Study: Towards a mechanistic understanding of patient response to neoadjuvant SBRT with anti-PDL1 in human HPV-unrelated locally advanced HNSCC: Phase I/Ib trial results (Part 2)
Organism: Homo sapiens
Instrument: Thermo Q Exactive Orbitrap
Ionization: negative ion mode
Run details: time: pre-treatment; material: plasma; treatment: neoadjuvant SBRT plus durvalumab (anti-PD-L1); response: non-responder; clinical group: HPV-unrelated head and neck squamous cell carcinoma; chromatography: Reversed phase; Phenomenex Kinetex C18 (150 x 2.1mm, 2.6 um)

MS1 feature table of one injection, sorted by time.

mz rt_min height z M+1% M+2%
245.082 1.96 1.5e4 - - -
242.104 1.96 1.3e4 - - -
135.970 1.96 1.2e4 - - -
178.072 1.96 1.0e4 - - -
190.061 1.96 9.4e3 - - -
327.218 1.96 8.1e3 - - -
102.018 1.96 7.8e3 - - -
244.084 1.96 7.4e3 - - -
240.089 1.96 6.4e3 - - -
175.075 1.97 1.8e5 1 11 -
530.302 1.97 1.6e5 1 24 34
184.052 1.97 1.4e5 - - -
202.063 1.97 1.2e5 - - -
305.215 1.97 9.5e4 - - -
275.093 1.97 8.7e4 - - -
597.305 1.97 6.8e4 - - -
480.309 1.97 6.0e4 1 29 -
141.070 1.97 5.7e4 - - -
157.065 1.97 4.8e4 - - -
557.321 1.97 3.5e4 - - -
613.267 1.97 1.9e4 - - -
122.071 1.97 1.9e4 - - -
612.261 1.97 1.6e4 - - -
187.039 1.97 1.6e4 - - -
217.085 1.97 1.4e4 - - -
329.233 1.97 1.3e4 - - -
215.093 1.97 1.1e4 - - -
231.100 1.97 1.1e4 - - -
257.115 1.97 9.3e3 - - -
367.261 1.97 7.6e3 - - -
489.147 1.97 7.5e3 - - -
167.056 1.97 7.0e3 - - -
282.111 1.97 7.0e3 - - -
353.200 1.98 5.1e4 - - -
433.236 1.98 2.0e4 - - -
199.133 1.99 8.0e4 - - -
323.190 1.99 1.9e4 - - -
285.207 1.99 1.3e4 - - -
112.987 1.99 1.2e4 - - -
608.318 1.99 8.8e3 - - -
270.207 2.00 7.9e4 - - -
203.093 2.00 2.2e4 - - -
367.215 2.00 9.2e3 - - -
163.098 2.00 8.3e3 - - -
110.071 2.00 7.7e3 - - -
126.066 2.00 7.5e3 - - -
168.077 2.00 6.1e3 - - -
257.176 2.00 5.5e4 - - -
213.149 2.00 4.3e4 - - -
773.582 2.01 6.6e3 - - -
580.362 2.02 5.0e4 - - -
268.192 2.02 1.1e4 - - -
737.538 2.02 6.0e3 - - -
556.318 2.03 2.3e4 - - -
855.659 2.03 6.4e3 - - -
239.059 2.04 1.1e5 - - -
143.107 2.06 6.3e4 - - -
293.176 2.07 1.1e5 - - -
282.207 2.07 4.9e4 - - -
316.739 2.07 2.1e4 - - -
215.104 2.07 1.8e4 - - -
172.070 2.07 1.5e4 - - -
148.070 2.07 1.5e4 - - -
187.081 2.07 1.5e4 - - -
129.029 2.07 1.2e4 - - -
202.109 2.07 1.2e4 - - -
103.016 2.09 1.6e5 - - -
227.165 2.09 5.7e4 - - -
142.025 2.11 2.5e4 - - -
206.068 2.11 2.1e4 - - -
191.093 2.13 2.5e4 - - -
157.122 2.13 1.6e5 - - -
459.202 2.13 7.0e4 - - -
251.105 2.13 2.9e4 - - -
214.109 2.13 2.4e4 - - -
114.029 2.14 5.2e4 - - -
148.070 2.14 3.3e4 - - -
187.081 2.14 3.1e4 - - -
174.030 2.15 9.6e4 - - -
166.025 2.15 6.8e4 - - -
147.019 2.16 5.5e4 - - -
236.032 2.16 2.7e4 - - -
239.032 2.17 3.8e4 - - -
186.053 2.17 3.6e4 - - -
96.019 2.18 1.9e5 - - -
204.052 2.18 1.8e5 - - -
99.990 2.18 1.7e5 - - -
121.003 2.18 1.7e5 - - -
109.998 2.18 1.6e5 - - -
215.068 2.18 1.5e5 - - -
126.030 2.18 1.4e5 - - -
214.073 2.18 1.4e5 - - -
139.025 2.18 1.4e5 - - -
107.995 2.18 1.4e5 - - -
165.004 2.18 1.3e5 - - -
140.009 2.18 1.3e5 - - -
214.036 2.18 1.3e5 - - -
85.003 2.18 1.2e5 - - -
109.022 2.18 1.1e5 - - -
191.056 2.18 1.0e5 - - -
189.052 2.18 8.6e4 - - -
243.063 2.18 8.4e4 - - -
109.014 2.18 8.4e4 - - -
124.998 2.18 8.4e4 - - -
100.003 2.18 8.3e4 - - -
93.044 2.18 7.9e4 - - -
112.998 2.18 7.5e4 - - -
72.992 2.18 7.4e4 - - -
109.027 2.18 7.3e4 - - -
152.009 2.18 6.9e4 - - -
119.007 2.18 6.9e4 - - -
178.036 2.18 6.8e4 - - -
189.028 2.18 6.7e4 - - -
127.014 2.18 6.6e4 - - -
192.052 2.18 6.4e4 - - -
139.014 2.18 6.4e4 - - -
192.015 2.18 6.2e4 - - -
199.025 2.18 6.1e4 - - -
230.068 2.18 6.0e4 - - -
114.006 2.18 5.9e4 - - -
164.057 2.18 5.8e4 - - -
134.046 2.18 5.8e4 - - -
94.028 2.18 5.7e4 - - -
125.009 2.18 5.7e4 - - -
136.998 2.18 5.7e4 - - -
113.034 2.18 5.6e4 - - -
83.995 2.18 5.5e4 - - -
228.088 2.18 5.2e4 - - -
136.033 2.18 5.2e4 - - -
112.014 2.18 5.1e4 - - -
151.061 2.18 5.1e4 - - -
81.008 2.18 4.9e4 - - -
205.036 2.18 4.8e4 - - -
175.049 2.18 4.4e4 - - -
198.061 2.18 4.3e4 - - -
178.025 2.18 4.3e4 - - -
112.003 2.18 3.9e4 - - -
92.032 2.18 3.7e4 - - -
92.013 2.18 3.6e4 - - -
140.045 2.18 7.7e4 - - -
181.035 2.18 5.2e4 - - -
226.036 2.18 5.1e4 - - -
243.100 2.18 4.3e4 - - -
174.066 2.18 3.9e4 - - -
110.011 2.18 3.8e4 - - -
241.048 2.19 6.8e4 - - -
119.060 2.19 3.5e4 - - -
125.017 2.20 1.2e5 - - -
75.007 2.20 1.1e5 - - -
84.008 2.20 1.1e5 - - -
172.051 2.20 8.6e4 - - -
137.009 2.20 7.6e4 - - -
133.022 2.20 6.6e4 - - -
133.003 2.20 5.8e4 - - -
185.010 2.20 5.6e4 - - -
195.030 2.20 5.1e4 - - -
188.045 2.20 4.9e4 - - -
114.018 2.20 4.6e4 - - -
153.040 2.20 3.8e4 - - -
220.047 2.20 3.5e4 - - -
181.039 2.20 3.1e4 - - -
133.027 2.20 1.3e5 - - -
187.025 2.20 1.3e5 - - -
210.041 2.20 1.2e5 - - -
187.036 2.20 1.2e5 - - -
240.063 2.20 1.0e5 - - -
237.053 2.20 1.0e5 - - -
182.010 2.20 9.5e4 - - -
170.022 2.20 8.0e4 - - -
228.052 2.20 7.7e4 - - -
231.063 2.20 7.2e4 - - -
206.031 2.20 6.1e4 - - -
187.045 2.20 6.0e4 - - -
154.025 2.20 5.2e4 - - -
175.036 2.20 5.1e4 - - -
176.033 2.20 4.9e4 - - -
212.021 2.20 3.9e4 - - -
242.079 2.20 3.9e4 - - -
148.062 2.21 1.1e5 - - -
111.038 2.21 4.8e4 - - -
218.031 2.21 4.0e4 - - -
97.039 2.21 1.4e5 - - -
179.056 2.21 9.6e4 - - -
172.014 2.21 4.2e4 - - -
129.045 2.21 3.5e4 - - -
114.008 2.22 1.9e5 - - -
162.030 2.22 1.9e5 - - -
135.019 2.22 1.9e5 - - -
211.037 2.22 1.8e5 - - -
160.014 2.22 1.7e5 - - -
221.057 2.22 1.6e5 - - -
119.047 2.22 1.6e5 - - -
196.026 2.22 1.5e5 - - -
188.020 2.22 1.4e5 - - -
193.026 2.22 1.4e5 - - -
224.068 2.22 1.1e5 - - -
200.021 2.22 1.0e5 - - -
137.022 2.22 1.0e5 - - -
156.019 2.22 9.1e4 - - -
224.057 2.22 8.9e4 - - -
